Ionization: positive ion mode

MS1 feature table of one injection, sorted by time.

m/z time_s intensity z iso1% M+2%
601.545 957 2.0e1 - - -
105.963 957 9.1e0 - - -
646.622 957 3.9e1 - - -
638.658 957 3.1e1 - - -
534.515 957 2.9e1 - - -
612.574 957 2.4e1 - - -
500.513 957 1.6e1 - - -
716.198 957 1.4e1 - - -
567.566 958 3.1e1 - - -
579.565 958 3.0e1 - - -
633.599 958 2.8e1 - - -
284.915 958 2.3e1 - - -
587.529 958 2.2e1 - - -
684.626 958 1.7e1 - - -
149.022 958 1.0e1 - - -
560.521 958 3.4e1 - - -
539.530 958 2.3e1 - - -
666.686 959 3.2e1 - - -
586.527 959 2.5e1 - - -
700.665 959 2.5e1 - - -
661.640 959 2.4e1 - - -
100.012 959 1.7e1 - - -
694.727 959 1.5e1 - - -
713.648 959 1.3e1 - - -
562.527 959 4.4e1 - - -
630.592 959 3.6e1 - - -
690.681 959 2.4e1 - - -
623.612 959 2.2e1 - - -
521.476 959 2.0e1 - - -
662.662 960 4.2e1 - - -
567.557 960 3.5e1 - - -
102.133 960 2.6e1 - - -
643.599 960 2.2e1 - - -
532.479 960 2.0e1 - - -
413.266 960 1.7e1 - - -
544.478 960 1.7e1 - - -
616.575 961 3.9e1 - - -
498.516 961 2.1e1 - - -
719.692 961 1.6e1 - - -
612.528 961 1.5e1 - - -
165.996 961 1.4e1 - - -
732.724 961 1.3e1 - - -
761.696 961 7.1e0 - - -
147.933 961 7.1e0 - - -
524.514 961 4.2e1 - - -
655.598 961 1.9e1 - - -
577.541 962 3.0e1 - - -
339.350 962 2.7e1 - - -
723.631 962 1.2e1 - - -
575.421 962 9.6e0 - - -
738.692 962 9.5e0 - - -
493.468 962 9.1e0 - - -
522.508 963 4.3e1 - - -
658.624 963 3.2e1 - - -
628.575 963 2.8e1 - - -
645.611 963 2.1e1 - - -
657.603 963 2.0e1 - - -
715.197 963 1.9e1 - - -
710.690 963 1.8e1 - - -
470.471 963 1.4e1 - - -
246.882 963 6.1e0 - - -
536.524 963 4.3e1 - - -
635.611 963 3.3e1 - - -
642.586 963 3.0e1 - - -
537.516 963 2.9e1 - - -
507.476 963 1.4e1 - - -
702.685 964 2.7e1 - - -
692.701 964 2.1e1 - - -
724.672 964 1.0e1 - - -
565.561 964 3.3e1 - - -
676.674 964 3.2e1 - - -
546.503 964 2.6e1 - - -
549.513 964 2.5e1 - - -
102.130 964 2.5e1 - - -
662.657 965 4.4e1 - - -
664.666 965 3.8e1 - - -
706.695 965 2.5e1 - - -
718.728 965 2.1e1 - - -
273.171 965 2.5e1 - - -
699.635 965 1.9e1 - - -
511.506 965 1.6e1 - - -
747.726 965 1.0e1 - - -
526.542 966 3.8e1 - - -
688.668 966 3.1e1 - - -
551.538 966 2.8e1 - - -
754.711 966 8.1e0 - - -
508.492 966 3.4e1 - - -
579.555 966 3.3e1 - - -
700.658 966 2.9e1 - - -
140.998 966 2.4e1 - - -
532.481 966 1.7e1 - - -
554.438 966 1.2e1 - - -
140.961 966 9.3e0 - - -
548.510 967 4.4e1 1 45 -
675.654 967 2.9e1 - - -
520.482 967 2.7e1 - - -
182.196 967 2.1e1 - - -
615.551 967 2.3e1 - - -
103.960 967 2.1e1 - - -
546.515 967 2.1e1 - - -
665.700 967 1.9e1 - - -
705.683 967 1.7e1 - - -
820.768 967 4.1e0 - - -
678.684 968 4.3e1 - - -
633.617 968 3.1e1 - - -
696.655 968 2.8e1 - - -
612.638 968 1.5e1 - - -
746.742 968 6.9e0 - - -
595.596 968 3.2e1 - - -
609.619 968 2.9e1 - - -
663.656 968 2.7e1 - - -
498.503 968 2.5e1 - - -
583.592 968 2.4e1 - - -
339.348 968 1.9e1 - - -
124.086 968 1.0e1 - - -
716.185 968 9.1e0 - - -
623.613 969 3.1e1 - - -
542.563 969 3.0e1 - - -
600.540 969 2.8e1 - - -
586.531 969 2.8e1 - - -
672.631 969 2.1e1 - - -
149.026 969 1.5e1 - - -
570.467 969 1.5e1 - - -
215.136 969 1.4e1 - - -
147.935 969 8.1e0 - - -
483.393 969 7.1e0 - - -
630.591 969 3.9e1 - - -
534.502 969 2.8e1 - - -
597.612 969 2.0e1 - - -
486.488 969 9.1e0 - - -
727.631 969 6.6e0 - - -
676.651 970 3.2e1 - - -
633.601 970 3.2e1 - - -
629.577 970 2.2e1 - - -
560.515 970 2.2e1 - - -
526.425 970 1.4e1 - - -
145.955 970 1.3e1 - - -
101.009 970 9.8e0 - - -
478.447 970 9.1e0 - - -
510.504 970 3.5e1 - - -
690.672 970 3.3e1 - - -
688.656 970 3.0e1 - - -
186.988 970 2.6e1 - - -
670.631 970 2.4e1 - - -
223.993 970 2.4e1 - - -
100.017 970 1.8e1 - - -
494.811 970 8.1e0 - - -
621.602 971 3.6e1 - - -
714.687 971 1.7e1 - - -
142.096 971 8.8e0 - - -
651.656 971 3.2e1 - - -
666.665 971 2.7e1 - - -
217.109 971 1.2e1 - - -
637.641 972 3.7e1 - - -
605.576 972 3.6e1 - - -
704.682 972 2.2e1 - - -
701.638 972 2.0e1 - - -
572.517 972 1.8e1 - - -
554.575 972 4.3e1 - - -
537.523 972 2.3e1 - - -
587.519 972 1.9e1 - - -
677.697 972 1.5e1 - - -
470.467 972 1.0e1 - - -
664.464 972 7.1e0 - - -
157.086 973 1.2e1 - - -
146.984 973 4.2e1 - - -
184.989 973 3.7e1 - - -
539.544 973 2.8e1 - - -
535.503 973 1.7e1 - - -
245.883 973 1.6e1 - - -
472.482 973 1.2e1 - - -
740.702 974 1.3e1 - - -
142.992 974 1.2e1 - - -
562.531 974 4.1e1 - - -
591.561 974 3.3e1 - - -
141.968 974 2.9e1 - - -
555.574 974 1.9e1 - - -
602.565 975 4.3e1 - - -
665.665 975 2.7e1 - - -
684.631 975 1.8e1 - - -
186.982 975 1.4e1 - - -
552.554 975 4.2e1 - - -
664.662 975 3.6e1 - - -
560.520 975 2.9e1 - - -
507.473 975 1.4e1 - - -
470.475 975 1.1e1 - - -
618.586 976 4.2e1 - - -
674.650 976 3.7e1 - - -
598.541 976 2.2e1 - - -
519.452 976 1.2e1 - - -
481.456 976 1.1e1 - - -
570.586 976 2.9e1 - - -
182.968 976 2.5e1 - - -
704.688 976 2.4e1 - - -
715.202 976 1.5e1 - - -
145.960 976 1.5e1 - - -
644.598 977 3.3e1 - - -
628.574 977 2.8e1 - - -
103.960 977 2.8e1 - - -
533.485 977 1.5e1 - - -
